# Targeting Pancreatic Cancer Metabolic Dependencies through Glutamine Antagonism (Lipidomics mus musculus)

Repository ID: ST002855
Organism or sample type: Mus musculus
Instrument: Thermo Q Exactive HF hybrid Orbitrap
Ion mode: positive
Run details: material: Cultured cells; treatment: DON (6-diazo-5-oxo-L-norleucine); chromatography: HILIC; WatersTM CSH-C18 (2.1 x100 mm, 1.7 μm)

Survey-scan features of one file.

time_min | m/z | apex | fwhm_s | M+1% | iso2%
11.31 | 702.543 | 1.9e4 | 9 | - | -
11.33 | 688.527 | 7.7e4 | 9 | 45 | -
11.33 | 804.551 | 3.1e4 | 17 | 51 | -
11.36 | 764.558 | 1.0e5 | 9 | 49 | -
11.36 | 778.535 | 3.6e4 | 15 | 56 | -
11.36 | 839.010 | 1.8e4 | 9 | 150 | -
11.38 | 838.558 | 7.1e4 | 9 | 58 | 22
11.38 | 880.590 | 6.9e4 | 17 | 61 | -
11.38 | 801.541 | 5.9e4 | 9 | 47 | -
11.38 | 768.045 | 4.3e4 | 9 | 92 | -
11.38 | 604.538 | 3.2e4 | 18 | - | -
11.38 | 785.530 | 3.1e4 | 6 | 106 | -
11.38 | 860.540 | 2.4e4 | 9 | - | -
11.38 | 1137.816 | 2.1e4 | 6 | - | -
11.38 | 371.264 | 2.1e4 | 9 | - | -
11.38 | 703.905 | 1.9e4 | 5 | - | -
11.38 | 798.025 | 1.9e4 | 6 | - | -
11.38 | 825.481 | 1.7e4 | 5 | - | -
11.38 | 953.469 | 1.4e4 | 12 | - | -
11.40 | 810.534 | 2.2e5 | 12 | 48 | -
11.40 | 741.530 | 1.8e5 | 8 | 41 | 12
11.40 | 726.058 | 1.5e5 | 8 | 16 | -
11.40 | 845.505 | 1.1e5 | 10 | 43 | -
11.40 | 807.557 | 1.0e5 | 8 | 56 | 10
11.40 | 783.514 | 1.0e5 | 12 | 40 | 31
11.40 | 1428.122 | 8.9e4 | 5 | 83 | 37
11.40 | 1076.839 | 4.7e4 | 5 | 164 | -
11.40 | 796.521 | 4.5e4 | 6 | 102 | -
11.40 | 868.492 | 4.2e4 | 10 | 54 | 36
11.40 | 1148.307 | 3.3e4 | 6 | 90 | -
11.40 | 895.511 | 3.3e4 | 10 | 46 | -
11.40 | 1119.327 | 3.0e4 | 5 | 134 | -
11.40 | 702.576 | 2.7e4 | 6 | - | -
11.40 | 755.037 | 2.5e4 | 6 | 66 | -
11.40 | 889.561 | 2.1e4 | 10 | - | -
11.40 | 811.035 | 1.8e4 | 8 | - | -
11.40 | 1407.145 | 1.7e4 | 6 | - | -
11.40 | 883.545 | 1.7e4 | 10 | 65 | -
11.40 | 765.036 | 1.6e4 | 8 | 78 | -
11.40 | 783.024 | 1.5e4 | 12 | - | -
11.40 | 391.777 | 1.5e4 | 6 | 66 | -
11.40 | 676.527 | 1.5e4 | 9 | - | -
11.42 | 455.188 | 2.2e5 | 8 | 30 | -
11.42 | 823.523 | 1.0e5 | 10 | 43 | -
11.42 | 351.250 | 5.4e4 | 10 | - | -
11.42 | 722.547 | 3.6e4 | 6 | 101 | -
11.42 | 804.517 | 3.6e4 | 10 | - | -
11.42 | 505.449 | 2.6e4 | 74 | - | -
11.42 | 761.627 | 2.5e4 | 9 | - | -
11.42 | 1190.797 | 2.2e4 | 5 | - | -
11.42 | 826.506 | 2.1e4 | 9 | - | -
11.42 | 794.015 | 2.0e4 | 5 | - | -
11.42 | 686.201 | 1.9e4 | 11 | - | -
11.42 | 1106.821 | 1.5e4 | 5 | - | -
11.42 | 758.221 | 1.5e4 | 26 | - | -
11.44 | 738.540 | 2.9e4 | 15 | 60 | -
11.44 | 520.311 | 2.8e4 | 19 | - | -
11.44 | 930.483 | 2.0e4 | 8 | - | -
11.44 | 395.311 | 1.7e4 | 11 | - | -
11.44 | 365.266 | 1.6e4 | 26 | - | -
11.44 | 390.183 | 1.5e4 | 31 | - | -
11.46 | 771.572 | 2.4e4 | 18 | - | -
11.46 | 863.563 | 2.3e4 | 18 | 56 | -
11.48 | 618.512 | 1.4e4 | 22 | - | -
11.51 | 885.546 | 6.4e4 | 10 | 60 | -
11.51 | 593.905 | 4.5e4 | 9 | - | -
11.51 | 907.528 | 3.2e4 | 8 | 53 | -
11.51 | 581.916 | 2.1e4 | 9 | - | -
11.51 | 712.524 | 2.1e4 | 10 | 49 | -
11.51 | 531.889 | 1.8e4 | 11 | - | -
11.51 | 445.238 | 1.8e4 | 5 | - | -
11.51 | 727.038 | 1.6e4 | 6 | 63 | -
11.51 | 615.887 | 1.5e4 | 6 | - | -
11.53 | 578.905 | 1.5e5 | 8 | 21 | -
11.53 | 535.883 | 1.5e5 | 8 | 16 | -
11.53 | 533.884 | 1.1e5 | 9 | 24 | -
11.53 | 595.930 | 1.0e5 | 8 | 19 | -
11.53 | 619.918 | 7.4e4 | 8 | 18 | -
11.53 | 554.905 | 7.2e4 | 8 | - | -
11.53 | 603.534 | 5.9e4 | 18 | - | -
11.53 | 770.569 | 5.6e4 | 17 | - | -
11.53 | 619.882 | 4.7e4 | 8 | - | -
11.53 | 553.894 | 4.1e4 | 8 | - | -
11.53 | 593.942 | 3.7e4 | 11 | 32 | 76
11.53 | 574.911 | 3.3e4 | 8 | - | -
11.53 | 778.574 | 2.9e4 | 8 | 56 | -
11.53 | 576.910 | 2.6e4 | 8 | - | -
11.53 | 374.326 | 2.3e4 | 11 | - | -
11.53 | 862.624 | 1.9e4 | 9 | 67 | -
11.53 | 758.484 | 1.8e4 | 17 | - | -
11.53 | 551.895 | 1.7e4 | 9 | - | -
11.53 | 434.311 | 1.7e4 | 26 | - | -
11.53 | 591.937 | 1.6e4 | 8 | - | -
11.53 | 819.511 | 1.5e4 | 14 | 51 | -
11.55 | 369.351 | 1.2e5 | 8 | 28 | -
11.55 | 714.543 | 6.3e4 | 9 | 41 | -
11.55 | 353.266 | 5.9e4 | 11 | - | -
11.55 | 376.209 | 5.4e4 | 10 | 26 | -
11.55 | 848.468 | 5.2e4 | 8 | 38 | -
11.55 | 718.537 | 5.2e4 | 10 | 35 | -
11.55 | 762.527 | 4.8e4 | 10 | - | -
11.55 | 797.528 | 4.0e4 | 19 | 37 | -
11.55 | 795.698 | 3.7e4 | 9 | 56 | -
11.55 | 790.574 | 3.6e4 | 14 | 52 | -
11.55 | 355.263 | 3.1e4 | 8 | - | -
11.55 | 884.606 | 3.0e4 | 8 | 79 | -
11.55 | 826.486 | 3.0e4 | 8 | 44 | -
11.55 | 614.408 | 2.7e4 | 14 | - | -
11.55 | 446.720 | 2.6e4 | 5 | - | -
11.55 | 890.637 | 2.2e4 | 10 | 46 | -
11.55 | 409.343 | 2.2e4 | 8 | - | -
11.55 | 740.521 | 2.1e4 | 10 | - | -
11.55 | 736.525 | 1.9e4 | 6 | - | -
11.55 | 799.510 | 1.8e4 | 14 | 45 | -
11.55 | 450.370 | 1.6e4 | 9 | - | -
11.57 | 764.591 | 2.2e5 | 6 | 44 | 11
11.57 | 813.497 | 1.7e5 | 9 | 46 | 13
11.57 | 381.297 | 7.5e4 | 11 | 26 | -
11.57 | 786.478 | 6.4e4 | 8 | 43 | 30
11.57 | 744.494 | 5.4e4 | 9 | 40 | -
11.57 | 412.280 | 4.3e4 | 10 | - | -
11.57 | 369.238 | 4.2e4 | 10 | 27 | -
11.57 | 810.523 | 3.7e4 | 12 | 60 | -
11.57 | 871.456 | 2.1e4 | 8 | - | -
11.57 | 898.474 | 2.0e4 | 8 | - | -
11.57 | 729.021 | 1.9e4 | 5 | - | -
11.57 | 804.506 | 1.5e4 | 6 | - | -
11.59 | 423.380 | 3.8e4 | 9 | 41 | -
11.61 | 854.566 | 5.4e4 | 14 | 56 | 17
11.63 | 359.240 | 1.7e4 | 107 | - | -
11.63 | 356.290 | 1.7e4 | 259 | - | -
11.65 | 897.546 | 4.7e4 | 10 | 46 | -
11.65 | 615.534 | 3.4e4 | 10 | 49 | -
11.65 | 919.527 | 2.4e4 | 9 | 58 | -
11.65 | 875.564 | 1.9e4 | 9 | 44 | -
11.68 | 782.569 | 1.6e5 | 16 | - | -
11.68 | 892.590 | 5.7e4 | 9 | 55 | 18
11.68 | 792.574 | 3.6e4 | 15 | 51 | -
11.68 | 533.416 | 1.7e4 | 18 | - | -
11.70 | 698.512 | 4.7e4 | 8 | 46 | -
11.70 | 911.561 | 1.5e4 | 26 | 49 | -
11.72 | 906.606 | 2.6e4 | 9 | 50 | 20
11.72 | 629.550 | 1.5e4 | 9 | - | -
11.74 | 845.606 | 2.4e4 | 9 | 37 | -
11.74 | 528.462 | 1.5e4 | 18 | 33 | -
11.76 | 760.628 | 1.2e5 | 10 | 41 | 11
11.79 | 804.590 | 2.3e4 | 10 | 63 | -
11.79 | 737.640 | 2.2e4 | 9 | - | -
11.79 | 702.544 | 2.1e4 | 9 | 51 | -
11.81 | 788.542 | 5.3e4 | 18 | 49 | 15
11.81 | 614.587 | 1.8e4 | 10 | 42 | -
11.85 | 678.543 | 1.8e5 | 8 | 38 | 6
11.85 | 712.525 | 5.6e4 | 9 | 44 | -
11.87 | 880.590 | 3.8e4 | 15 | 45 | -
11.87 | 700.525 | 2.4e4 | 8 | 36 | -
11.89 | 729.591 | 6.5e4 | 8 | 43 | -
11.89 | 885.545 | 2.8e4 | 10 | - | -
11.89 | 895.566 | 1.9e4 | 14 | - | -
11.91 | 788.557 | 5.2e4 | 8 | 35 | -
11.91 | 873.584 | 3.3e4 | 13 | 50 | -
11.91 | 925.493 | 1.5e4 | 13 | - | -
11.91 | 613.555 | 1.5e4 | 12 | 50 | -
11.94 | 874.483 | 8.9e4 | 13 | 70 | 8
11.94 | 770.568 | 5.4e4 | 17 | - | -
11.94 | 918.541 | 2.5e4 | 10 | - | -
11.94 | 855.486 | 2.4e4 | 12 | 40 | -
11.94 | 959.462 | 1.8e4 | 13 | 52 | -
11.94 | 867.990 | 1.7e4 | 12 | 108 | -
11.96 | 836.538 | 1.2e5 | 10 | 40 | 12
11.96 | 790.606 | 1.1e5 | 9 | 47 | -
11.96 | 770.508 | 1.1e5 | 10 | 60 | -
11.96 | 755.036 | 9.3e4 | 9 | 16 | -
11.96 | 852.501 | 6.5e4 | 13 | 45 | 18
11.96 | 640.602 | 6.1e4 | 10 | 58 | -
11.96 | 731.553 | 2.7e4 | 13 | - | -
11.96 | 982.448 | 2.2e4 | 13 | 60 | -
11.96 | 732.907 | 2.1e4 | 9 | 38 | -
11.96 | 912.523 | 2.0e4 | 12 | 60 | -
11.98 | 812.493 | 1.0e5 | 13 | 45 | 31
11.98 | 897.470 | 4.2e4 | 12 | 46 | -
11.98 | 830.521 | 3.6e4 | 13 | 68 | -
11.98 | 1120.810 | 3.0e4 | 6 | - | -
11.98 | 743.543 | 3.0e4 | 10 | 102 | -
11.98 | 825.500 | 2.6e4 | 8 | 108 | -
11.98 | 815.011 | 2.0e4 | 12 | - | -
11.98 | 896.465 | 2.0e4 | 12 | - | -
12.00 | 724.528 | 3.2e4 | 9 | 35 | -
12.00 | 924.490 | 3.0e4 | 14 | - | -
12.00 | 921.515 | 1.7e4 | 10 | - | -
12.04 | 578.905 | 1.2e5 | 5 | - | -
12.04 | 535.883 | 9.4e4 | 5 | - | -
12.04 | 537.915 | 7.6e4 | 6 | - | -
12.04 | 533.884 | 7.5e4 | 5 | - | -
12.04 | 554.905 | 5.5e4 | 6 | - | -
12.04 | 553.893 | 5.2e4 | 7 | - | -
12.04 | 593.942 | 3.4e4 | 5 | - | -
12.04 | 619.918 | 3.2e4 | 13 | - | -
12.04 | 595.941 | 2.7e4 | 7 | - | -
12.04 | 771.572 | 2.5e4 | 17 | - | -
12.04 | 619.882 | 2.1e4 | 16 | - | -
